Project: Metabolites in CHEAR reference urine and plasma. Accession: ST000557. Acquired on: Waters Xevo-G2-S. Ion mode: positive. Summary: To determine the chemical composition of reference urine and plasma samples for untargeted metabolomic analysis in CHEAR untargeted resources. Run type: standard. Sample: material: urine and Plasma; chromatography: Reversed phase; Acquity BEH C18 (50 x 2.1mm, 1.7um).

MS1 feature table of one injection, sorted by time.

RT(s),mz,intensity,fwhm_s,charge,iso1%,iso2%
116,282.277,4.3e2,16,-,-,-
116,476.297,4.2e2,13,-,-,-
116,92.969,3.8e2,9,-,-,-
116,220.024,3.7e2,16,-,-,-
117,118.087,7.2e2,21,-,-,-
117,92.037,2.9e2,20,-,-,-
117,399.238,2.5e2,11,-,-,-
117,736.507,2.4e2,13,-,-,-
117,182.191,2.0e2,8,-,-,-
118,110.018,6.1e2,10,-,-,-
118,388.241,4.5e2,11,-,-,-
118,252.207,3.7e2,12,-,-,-
118,167.156,3.7e2,4,-,-,-
118,136.023,3.5e2,14,-,-,-
118,344.209,3.4e2,14,-,-,-
118,708.510,3.0e2,23,-,-,-
118,524.848,2.2e2,6,-,-,-
118,391.284,1.9e2,11,-,-,-
119,425.284,6.7e2,7,-,-,-
119,458.428,4.7e2,23,-,-,-
119,136.020,3.7e2,16,-,-,-
119,156.052,3.6e2,10,-,-,-
119,371.228,3.2e2,6,-,-,-
119,448.332,2.7e2,8,-,-,-
119,445.288,2.6e2,12,-,-,-
119,291.262,1.8e2,9,-,-,-
120,344.235,6.7e2,11,-,-,-
120,285.910,5.9e2,12,-,-,-
120,158.153,5.9e2,23,-,-,-
120,327.198,5.6e2,7,-,-,-
120,280.103,5.6e2,6,-,-,-
120,220.030,3.4e2,12,-,-,-
120,386.234,2.6e2,12,-,-,-
120,380.337,2.6e2,9,-,-,-
120,221.024,2.2e2,8,-,-,-
120,495.807,1.9e2,7,-,-,-
120,336.872,1.4e2,7,-,-,-
121,638.668,7.0e2,7,-,-,-
121,406.324,6.8e2,11,-,-,-
121,523.854,6.5e2,12,-,-,-
